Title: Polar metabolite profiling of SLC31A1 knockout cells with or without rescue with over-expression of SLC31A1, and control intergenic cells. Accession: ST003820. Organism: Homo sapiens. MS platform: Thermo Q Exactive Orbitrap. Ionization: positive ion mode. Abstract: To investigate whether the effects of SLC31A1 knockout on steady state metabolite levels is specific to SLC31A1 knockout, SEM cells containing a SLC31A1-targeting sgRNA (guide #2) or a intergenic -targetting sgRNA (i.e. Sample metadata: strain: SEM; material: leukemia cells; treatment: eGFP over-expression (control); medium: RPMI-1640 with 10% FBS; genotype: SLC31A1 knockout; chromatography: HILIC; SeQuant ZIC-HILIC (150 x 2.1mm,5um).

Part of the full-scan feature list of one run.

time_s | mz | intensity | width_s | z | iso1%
213 | 153.066 | 1.1e6 | 46 | - | -
213 | 472.916 | 8.9e5 | 25 | - | -
213 | 144.065 | 6.2e5 | 19 | - | -
213 | 194.085 | 3.4e5 | 57 | - | -
213 | 599.058 | 3.4e5 | 21 | - | -
213 | 422.978 | 2.9e5 | 79 | - | -
213 | 243.207 | 1.9e5 | 52 | - | -
213 | 392.069 | 1.8e5 | 10 | - | -
215 | 177.098 | 1.2e6 | 17 | - | -
215 | 169.061 | 8.0e5 | 27 | - | -
215 | 211.140 | 6.0e5 | 38 | - | -
215 | 134.081 | 5.4e5 | 16 | - | -
215 | 373.169 | 4.9e5 | 30 | - | -
215 | 900.860 | 4.8e5 | 21 | 1 | 41
215 | 910.850 | 3.4e5 | 19 | - | -
215 | 500.876 | 2.8e5 | 25 | - | -
215 | 102.128 | 2.6e5 | 126 | - | -
215 | 807.573 | 2.3e5 | 24 | - | -
215 | 106.086 | 2.2e5 | 16 | - | -
216 | 150.066 | 1.6e6 | 14 | 1 | 9
216 | 126.055 | 1.3e6 | 32 | - | -
216 | 215.054 | 5.3e5 | 19 | - | -
216 | 445.202 | 3.5e5 | 32 | - | -
216 | 207.088 | 3.0e5 | 62 | - | -
218 | 109.040 | 2.0e6 | 13 | - | -
218 | 128.028 | 6.8e5 | 11 | - | -
218 | 111.001 | 6.8e5 | 11 | - | -
218 | 229.091 | 4.8e5 | 19 | - | -
218 | 113.075 | 3.8e5 | 14 | - | -
218 | 203.139 | 3.8e5 | 38 | - | -
218 | 159.076 | 3.7e5 | 73 | - | -
218 | 377.146 | 3.5e5 | 22 | - | -
218 | 232.974 | 2.5e5 | 10 | - | -
220 | 878.878 | 2.0e6 | 21 | 1 | 37
220 | 230.976 | 5.5e5 | 13 | - | -
220 | 116.071 | 5.4e5 | 54 | - | -
220 | 240.142 | 2.9e5 | 91 | - | -
220 | 894.852 | 2.8e5 | 22 | - | -
220 | 146.069 | 2.0e5 | 13 | - | -
220 | 290.269 | 1.9e5 | 103 | - | -
220 | 232.166 | 1.8e5 | 16 | - | -
220 | 232.142 | 1.8e5 | 29 | - | -
221 | 102.066 | 2.6e6 | 27 | - | -
221 | 73.040 | 2.5e6 | 19 | - | -
221 | 482.906 | 1.9e6 | 27 | 1 | 19
221 | 498.880 | 8.8e5 | 29 | 1 | 20
221 | 234.077 | 6.5e5 | 62 | - | -
221 | 573.017 | 5.4e5 | 21 | - | -
221 | 457.202 | 5.2e5 | 46 | - | -
221 | 868.888 | 5.2e5 | 17 | - | -
221 | 354.075 | 3.5e5 | 57 | - | -
221 | 128.090 | 3.3e5 | 30 | - | -
221 | 594.999 | 3.0e5 | 14 | - | -
221 | 133.072 | 2.7e5 | 21 | - | -
221 | 657.049 | 2.4e5 | 29 | - | -
221 | 353.129 | 2.2e5 | 11 | - | -
221 | 470.901 | 2.0e5 | 27 | - | -
221 | 158.081 | 1.8e5 | 22 | - | -
223 | 111.092 | 1.6e6 | 16 | - | -
223 | 179.093 | 1.0e6 | 13 | - | -
223 | 148.087 | 8.6e5 | 40 | - | -
223 | 175.098 | 7.7e5 | 13 | - | -
223 | 153.113 | 5.8e5 | 33 | - | -
223 | 114.068 | 4.5e5 | 19 | - | -
223 | 251.082 | 4.0e5 | 33 | - | -
223 | 153.077 | 3.4e5 | 48 | - | -
223 | 100.112 | 3.2e5 | 25 | - | -
223 | 125.107 | 2.8e5 | 44 | - | -
223 | 203.093 | 2.4e5 | 10 | - | -
223 | 151.061 | 2.2e5 | 14 | - | -
223 | 235.119 | 2.1e5 | 17 | - | -
224 | 481.049 | 1.0e6 | 6 | - | -
224 | 440.943 | 7.2e5 | 17 | - | -
224 | 164.093 | 6.8e5 | 11 | - | -
224 | 128.118 | 5.5e5 | 11 | - | -
224 | 165.077 | 5.2e5 | 11 | - | -
224 | 178.109 | 5.1e5 | 11 | - | -
224 | 206.104 | 5.0e5 | 10 | - | -
224 | 176.093 | 4.8e5 | 14 | - | -
224 | 284.070 | 4.7e5 | 11 | - | -
224 | 142.097 | 3.7e5 | 11 | - | -
224 | 161.082 | 3.6e5 | 16 | - | -
224 | 259.130 | 3.3e5 | 27 | - | -
224 | 335.081 | 3.2e5 | 46 | - | -
224 | 192.124 | 3.1e5 | 8 | - | -
224 | 244.119 | 3.1e5 | 13 | - | -
224 | 180.113 | 3.0e5 | 40 | - | -
224 | 309.065 | 2.9e5 | 8 | - | -
224 | 563.027 | 2.8e5 | 14 | - | -
224 | 187.098 | 2.8e5 | 11 | - | -
224 | 162.102 | 2.6e5 | 16 | - | -
224 | 152.118 | 2.5e5 | 29 | - | -
224 | 256.130 | 2.4e5 | 11 | - | -
224 | 438.379 | 2.1e5 | 25 | - | -
226 | 846.906 | 6.1e5 | 25 | 1 | 39
226 | 873.923 | 6.0e5 | 33 | - | -
226 | 523.956 | 4.2e5 | 35 | - | -
226 | 99.059 | 2.9e5 | 8 | - | -
226 | 217.108 | 2.4e5 | 8 | - | -
226 | 248.076 | 2.1e5 | 11 | - | -
226 | 247.201 | 1.7e5 | 76 | - | -
228 | 74.096 | 2.5e6 | 144 | - | -
228 | 140.082 | 2.1e6 | 11 | - | -
228 | 151.098 | 1.9e6 | 11 | - | -
228 | 152.071 | 1.9e6 | 19 | 1 | 9
228 | 170.092 | 1.8e6 | 19 | - | -
228 | 139.098 | 1.1e6 | 10 | - | -
228 | 193.108 | 1.1e6 | 11 | - | -
228 | 155.093 | 1.0e6 | 10 | - | -
228 | 114.066 | 1.0e6 | 38 | - | -
228 | 129.066 | 1.0e6 | 17 | - | -
228 | 181.108 | 9.2e5 | 10 | - | -
228 | 138.102 | 8.9e5 | 11 | - | -
228 | 150.103 | 8.6e5 | 11 | - | -
228 | 165.113 | 8.4e5 | 11 | - | -
228 | 168.113 | 8.2e5 | 10 | - | -
228 | 115.087 | 8.1e5 | 11 | - | -
228 | 169.108 | 7.6e5 | 8 | - | -
228 | 836.916 | 7.4e5 | 22 | 1 | 37
228 | 86.096 | 7.3e5 | 19 | - | -
228 | 167.093 | 6.3e5 | 11 | - | -
228 | 140.107 | 6.0e5 | 19 | - | -
228 | 194.104 | 6.0e5 | 11 | - | -
228 | 209.103 | 5.8e5 | 65 | - | -
228 | 141.077 | 5.7e5 | 11 | - | -
228 | 205.108 | 5.5e5 | 13 | - | -
228 | 131.081 | 5.5e5 | 16 | - | -
228 | 232.119 | 5.1e5 | 13 | - | -
228 | 135.066 | 5.0e5 | 17 | - | -
228 | 218.103 | 5.0e5 | 8 | - | -
228 | 208.119 | 4.7e5 | 16 | - | -
228 | 217.119 | 4.7e5 | 16 | - | -
228 | 113.082 | 4.4e5 | 6 | - | -
228 | 144.113 | 4.0e5 | 10 | - | -
228 | 197.103 | 3.8e5 | 11 | - | -
228 | 134.060 | 3.4e5 | 16 | - | -
228 | 115.039 | 3.3e5 | 22 | - | -
228 | 130.097 | 3.2e5 | 8 | - | -
228 | 100.052 | 3.2e5 | 11 | - | -
228 | 143.087 | 3.1e5 | 17 | - | -
228 | 313.176 | 2.7e5 | 91 | - | -
228 | 204.087 | 2.4e5 | 59 | - | -
228 | 260.987 | 2.1e5 | 11 | - | -
228 | 274.201 | 1.9e5 | 17 | - | -
228 | 189.098 | 1.9e5 | 19 | - | -
228 | 71.060 | 1.7e5 | 22 | - | -
229 | 140.028 | 3.6e5 | 16 | - | -
229 | 169.072 | 2.4e5 | 38 | - | -
229 | 169.078 | 1.9e5 | 13 | - | -
229 | 162.066 | 1.9e5 | 56 | - | -
229 | 875.921 | 1.8e5 | 14 | - | -
229 | 276.180 | 1.8e5 | 27 | - | -
231 | 168.065 | 1.6e6 | 17 | - | -
231 | 150.055 | 1.2e6 | 17 | - | -
231 | 121.040 | 7.1e5 | 30 | - | -
231 | 144.079 | 4.3e5 | 14 | - | -
231 | 385.049 | 3.7e5 | 27 | - | -
231 | 186.076 | 3.6e5 | 41 | - | -
231 | 446.011 | 3.0e5 | 13 | - | -
231 | 595.957 | 1.9e5 | 22 | - | -
232 | 481.049 | 1.9e6 | 16 | - | -
232 | 331.147 | 8.8e5 | 24 | - | -
232 | 381.021 | 5.0e5 | 25 | - | -
232 | 478.954 | 4.2e5 | 46 | - | -
232 | 553.045 | 4.1e5 | 13 | - | -
232 | 219.043 | 4.1e5 | 17 | - | -
232 | 172.206 | 2.6e5 | 16 | - | -
232 | 247.055 | 1.8e5 | 13 | - | -
234 | 874.926 | 2.3e5 | 30 | - | -
234 | 199.027 | 2.3e5 | 19 | - | -
236 | 229.104 | 1.8e6 | 40 | - | -
236 | 150.076 | 1.1e6 | 29 | - | -
236 | 196.072 | 5.3e5 | 24 | - | -
236 | 192.126 | 2.1e5 | 16 | - | -
236 | 241.150 | 2.1e5 | 19 | - | -
236 | 289.137 | 1.8e5 | 38 | - | -
237 | 217.082 | 8.8e5 | 24 | - | -
237 | 229.082 | 5.9e5 | 27 | - | -
237 | 174.076 | 5.8e5 | 49 | - | -
237 | 625.077 | 2.1e5 | 25 | - | -
237 | 284.197 | 1.7e5 | 14 | - | -
239 | 157.097 | 2.4e6 | 33 | 1 | 8
239 | 477.950 | 2.2e6 | 49 | - | -
239 | 474.010 | 1.9e6 | 29 | 1 | 19
239 | 215.103 | 1.5e6 | 46 | 1 | 13
239 | 103.050 | 9.3e5 | 17 | - | -
239 | 234.134 | 8.9e5 | 64 | - | -
239 | 215.066 | 4.8e5 | 44 | - | -
239 | 309.127 | 4.7e5 | 52 | - | -
239 | 85.040 | 4.2e5 | 46 | - | -
239 | 321.065 | 3.8e5 | 51 | - | -
239 | 202.071 | 3.3e5 | 52 | - | -
239 | 268.104 | 2.7e5 | 30 | - | -
239 | 307.049 | 2.4e5 | 38 | - | -
239 | 189.087 | 1.8e5 | 64 | - | -
240 | 85.076 | 1.6e6 | 6 | - | -
240 | 158.190 | 1.3e6 | 27 | 1 | 12
240 | 150.112 | 1.1e6 | 13 | - | -
240 | 115.050 | 5.8e5 | 16 | - | -
240 | 191.067 | 4.9e5 | 24 | - | -
240 | 197.128 | 4.6e5 | 24 | - | -
240 | 479.945 | 3.8e5 | 52 | - | -
240 | 449.969 | 3.0e5 | 67 | - | -
240 | 208.097 | 2.5e5 | 35 | - | -
240 | 208.119 | 1.7e5 | 6 | - | -
242 | 200.103 | 2.7e5 | 32 | - | -
243 | 257.113 | 3.2e5 | 25 | - | -
243 | 226.074 | 2.5e5 | 37 | - | -
245 | 189.123 | 1.9e5 | 38 | - | -
245 | 187.083 | 1.9e5 | 24 | - | -
247 | 353.117 | 1.9e6 | 52 | 1 | 20
247 | 336.023 | 1.7e6 | 110 | - | -
247 | 448.977 | 1.2e6 | 57 | - | -
247 | 156.077 | 8.4e5 | 22 | - | -
247 | 238.180 | 6.0e5 | 22 | - | -
247 | 249.130 | 4.3e5 | 27 | - | -
247 | 469.202 | 4.2e5 | 30 | - | -
247 | 222.079 | 3.4e5 | 48 | - | -
247 | 154.050 | 2.0e5 | 29 | - | -
247 | 218.082 | 1.8e5 | 24 | - | -
248 | 259.115 | 3.7e5 | 25 | - | -
248 | 159.088 | 2.5e5 | 17 | - | -
248 | 123.075 | 2.0e5 | 17 | - | -
250 | 85.076 | 1.7e6 | 6 | - | -
250 | 180.087 | 1.5e6 | 33 | 1 | 9
250 | 112.050 | 1.4e6 | 16 | - | -
250 | 87.092 | 7.9e5 | 6 | - | -
250 | 126.102 | 7.3e5 | 6 | - | -
250 | 113.034 | 4.3e5 | 16 | - | -
250 | 251.114 | 3.4e5 | 33 | - | -
250 | 284.088 | 1.7e5 | 30 | - | -
251 | 156.065 | 9.4e5 | 121 | - | -
251 | 410.941 | 7.8e5 | 59 | 1 | 18
251 | 138.055 | 4.7e5 | 16 | - | -
251 | 446.011 | 3.7e5 | 38 | - | -
251 | 95.024 | 2.4e5 | 13 | - | -
253 | 217.104 | 2.1e6 | 25 | 1 | 6
253 | 180.077 | 1.0e6 | 21 | - | -
253 | 161.056 | 5.4e5 | 16 | - | -
253 | 338.342 | 5.0e5 | 67 | - | -
253 | 75.055 | 2.8e5 | 24 | - | -
253 | 216.087 | 1.9e5 | 67 | - | -
255 | 147.088 | 5.3e5 | 17 | - | -
255 | 188.078 | 2.9e5 | 24 | - | -
255 | 326.152 | 1.9e5 | 10 | - | -
256 | 143.027 | 8.5e5 | 13 | - | -
256 | 161.038 | 5.1e5 | 14 | - | -
256 | 87.055 | 3.7e5 | 22 | - | -
256 | 336.109 | 2.0e5 | 52 | - | -
256 | 187.053 | 1.7e5 | 27 | - | -
258 | 127.032 | 1.7e6 | 21 | - | -
258 | 74.060 | 8.6e5 | 21 | - | -
258 | 230.066 | 5.8e5 | 32 | - | -
258 | 146.117 | 4.5e5 | 30 | - | -
258 | 445.946 | 4.3e5 | 62 | - | -
258 | 445.953 | 4.1e5 | 40 | - | -
258 | 228.093 | 2.1e5 | 46 | - | -
258 | 184.206 | 1.8e5 | 48 | - | -
259 | 258.080 | 5.6e5 | 52 | - | -
259 | 205.064 | 2.6e5 | 22 | - | -
259 | 168.149 | 2.0e5 | 70 | - | -
261 | 335.106 | 1.1e6 | 73 | - | -
261 | 158.038 | 4.9e5 | 17 | - | -
261 | 134.117 | 3.1e5 | 24 | - | -
261 | 141.012 | 2.3e5 | 13 | - | -
261 | 143.087 | 2.0e5 | 22 | - | -
261 | 260.986 | 2.0e5 | 13 | - | -
261 | 247.038 | 1.9e5 | 35 | - | -
263 | 151.098 | 2.2e6 | 10 | - | -
263 | 130.159 | 1.9e6 | 163 | - | -
263 | 111.092 | 1.6e6 | 10 | - | -
263 | 154.097 | 1.6e6 | 10 | - | -
263 | 255.043 | 1.5e6 | 14 | - | -
263 | 163.098 | 1.5e6 | 10 | - | -
263 | 289.092 | 1.1e6 | 8 | - | -
263 | 155.093 | 1.1e6 | 10 | - | -
263 | 127.086 | 1.1e6 | 10 | - | -
263 | 123.066 | 1.0e6 | 10 | - | -
263 | 139.098 | 9.9e5 | 10 | - | -
263 | 149.082 | 9.8e5 | 10 | - | -
263 | 193.108 | 9.7e5 | 10 | - | -
263 | 165.113 | 9.6e5 | 10 | - | -
263 | 126.103 | 9.5e5 | 10 | - | -
263 | 150.102 | 9.4e5 | 10 | - | -
263 | 175.098 | 9.3e5 | 10 | - | -
263 | 319.020 | 9.2e5 | 84 | - | -
263 | 168.113 | 9.1e5 | 11 | - | -
263 | 228.159 | 9.1e5 | 10 | - | -
263 | 127.039 | 9.0e5 | 11 | - | -
263 | 126.066 | 9.0e5 | 10 | - | -
263 | 102.066 | 8.9e5 | 10 | - | -
263 | 181.108 | 8.7e5 | 10 | - | -
263 | 169.108 | 8.5e5 | 11 | - | -
263 | 202.108 | 8.5e5 | 49 | - | -
263 | 138.102 | 8.3e5 | 10 | - | -
263 | 164.092 | 7.7e5 | 22 | - | -
263 | 167.093 | 7.2e5 | 10 | - | -
263 | 177.113 | 7.1e5 | 10 | - | -
263 | 194.104 | 7.1e5 | 8 | - | -
263 | 124.063 | 6.9e5 | 19 | - | -
263 | 208.119 | 6.8e5 | 6 | - | -
263 | 165.077 | 6.5e5 | 19 | - | -
263 | 134.071 | 6.3e5 | 17 | - | -
263 | 232.119 | 6.0e5 | 11 | - | -
263 | 206.103 | 5.9e5 | 10 | - | -
263 | 309.065 | 5.9e5 | 11 | - | -
263 | 178.109 | 5.6e5 | 14 | - | -
263 | 217.119 | 5.6e5 | 8 | - | -
263 | 188.093 | 5.5e5 | 10 | - | -
263 | 393.286 | 5.4e5 | 10 | - | -
263 | 205.108 | 5.3e5 | 10 | - | -
263 | 191.093 | 5.2e5 | 10 | - | -
263 | 218.103 | 5.2e5 | 11 | - | -
263 | 204.124 | 5.1e5 | 10 | - | -
263 | 107.060 | 5.1e5 | 32 | - | -
263 | 195.088 | 5.0e5 | 8 | - | -
263 | 124.050 | 4.7e5 | 17 | - | -
263 | 180.113 | 4.6e5 | 11 | - | -
263 | 195.124 | 4.6e5 | 13 | - | -
263 | 178.097 | 4.4e5 | 11 | - | -
263 | 197.103 | 4.4e5 | 10 | - | -
263 | 241.064 | 4.3e5 | 17 | - | -
263 | 141.077 | 4.2e5 | 13 | - | -
263 | 189.113 | 4.2e5 | 10 | - | -
263 | 369.003 | 4.1e5 | 13 | - | -
263 | 153.077 | 4.0e5 | 11 | - | -
263 | 161.082 | 3.9e5 | 13 | - | -
263 | 187.098 | 3.8e5 | 14 | - | -
263 | 129.102 | 3.8e5 | 11 | - | -
263 | 173.082 | 3.7e5 | 10 | - | -
263 | 211.119 | 3.7e5 | 10 | - | -
263 | 791.968 | 3.6e5 | 16 | - | -
263 | 244.119 | 3.6e5 | 10 | - | -
263 | 223.119 | 3.6e5 | 13 | - | -
263 | 113.082 | 3.6e5 | 14 | - | -
263 | 221.103 | 3.5e5 | 13 | - | -
263 | 153.113 | 3.5e5 | 11 | - | -
263 | 841.951 | 3.5e5 | 46 | - | -
263 | 216.124 | 3.4e5 | 13 | - | -
263 | 259.130 | 3.4e5 | 16 | - | -
263 | 162.102 | 3.4e5 | 13 | - | -
263 | 142.061 | 3.4e5 | 19 | - | -
263 | 398.977 | 3.3e5 | 17 | - | -
263 | 246.135 | 3.1e5 | 8 | - | -
263 | 243.135 | 2.7e5 | 14 | - | -
263 | 228.124 | 2.5e5 | 14 | - | -
263 | 241.119 | 2.4e5 | 17 | - | -
263 | 274.140 | 2.4e5 | 30 | - | -
263 | 141.102 | 2.2e5 | 10 | - | -
263 | 143.076 | 2.2e5 | 13 | - | -
263 | 177.077 | 2.2e5 | 29 | - | -
263 | 210.134 | 2.2e5 | 19 | - | -
263 | 208.108 | 2.1e5 | 24 | - | -
263 | 182.129 | 2.0e5 | 10 | - | -
263 | 196.120 | 2.0e5 | 10 | - | -
263 | 200.092 | 1.7e5 | 25 | - | -
264 | 112.039 | 4.8e5 | 19 | - | -
264 | 143.087 | 2.1e5 | 16 | - | -
266 | 274.201 | 7.0e5 | 8 | - | -
266 | 87.092 | 6.1e5 | 10 | - | -
266 | 128.082 | 4.9e5 | 10 | - | -
266 | 116.082 | 4.3e5 | 16 | - | -
266 | 144.113 | 4.0e5 | 11 | - | -
266 | 187.071 | 3.8e5 | 17 | - | -
266 | 86.096 | 3.2e5 | 14 | - | -
266 | 242.175 | 3.1e5 | 13 | - | -
266 | 141.113 | 2.8e5 | 24 | - | -
266 | 153.102 | 2.4e5 | 13 | - | -
266 | 123.092 | 1.8e5 | 17 | - | -
266 | 136.067 | 1.7e5 | 11 | - | -
267 | 85.076 | 7.4e5 | 10 | - | -
267 | 137.059 | 4.4e5 | 17 | - | -
267 | 262.201 | 2.7e5 | 13 | - | -
267 | 154.061 | 1.8e5 | 21 | - | -
269 | 457.201 | 6.3e5 | 32 | - | -
269 | 247.115 | 4.1e5 | 21 | - | -
269 | 246.114 | 3.0e5 | 57 | - | -
270 | 129.048 | 2.5e5 | 13 | - | -
270 | 184.097 | 1.9e5 | 54 | - | -
270 | 870.948 | 1.9e5 | 81 | - | -
272 | 218.139 | 1.2e6 | 30 | - | -
272 | 491.984 | 5.2e5 | 100 | - | -
274 | 173.092 | 1.2e6 | 29 | 1 | 10
274 | 114.070 | 2.9e5 | 14 | - | -
274 | 414.035 | 2.2e5 | 11 | - | -
274 | 117.089 | 1.9e5 | 11 | - | -
274 | 129.070 | 1.9e5 | 11 | - | -
275 | 115.086 | 5.9e5 | 11 | - | -
275 | 356.162 | 1.8e5 | 16 | - | -
275 | 170.038 | 1.7e5 | 17 | - | -
277 | 148.087 | 6.8e5 | 14 | - | -
277 | 115.063 | 4.8e5 | 17 | - | -
277 | 114.062 | 2.7e5 | 13 | - | -
277 | 114.063 | 2.4e5 | 8 | - | -
277 | 129.061 | 2.3e5 | 13 | - | -
277 | 117.081 | 1.8e5 | 13 | - | -
278 | 118.082 | 3.2e5 | 19 | - | -
278 | 130.063 | 3.0e5 | 16 | - | -
280 | 155.062 | 4.3e5 | 17 | - | -
280 | 114.071 | 1.9e5 | 13 | - | -
